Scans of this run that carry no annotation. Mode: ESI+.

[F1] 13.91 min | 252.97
234.95 36
218.94 14
217.95 9
216.94 54
203.92 12
200.93 20
199.93 12
198.93 100
194.91 13
180.92 9
177.41 9
176.89 10
172.91 10
172.41 8
167.92 13
165.90 10
146.91 12
120.95 10

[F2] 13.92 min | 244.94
231.93 49
231.44 44
230.94 50
208.91 41
207.93 42
205.92 41
205.47 49
203.91 44
198.93 52
195.41 52
194.91 100
191.93 44
187.90 47
187.41 41
185.91 73
177.91 40
173.93 46
144.00 52

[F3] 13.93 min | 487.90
430.84 46
428.86 100
422.45 33
410.85 77
399.82 32
396.84 45
394.84 43
393.83 38
392.83 89
376.82 31
374.82 65
368.89 46
350.88 37
338.47 32
332.87 47
314.86 51
307.87 39
271.70 30

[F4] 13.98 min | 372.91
356.88 71
354.89 93
353.88 43
336.87 85
321.88 32
320.89 36
318.87 100
314.87 33
272.82 35
271.85 35
269.37 35
268.87 29
267.84 30
256.90 31
251.89 28
189.44 28
158.18 28
51.54 33

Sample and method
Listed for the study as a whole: Acropora yongei, Pocillopora damicornis, Bryopsis, Halimeda
Instrument: maXis
Study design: Laboratory experiment in which the coral Acropora yongei was placed in direct and indirect interaction with two algae species, another coral species, and cold temperature. The design tests how these interactions alter coral and algal metabolite profiles.
Method: maXis instrument
Data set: coral-algae laboratory interaction experiments
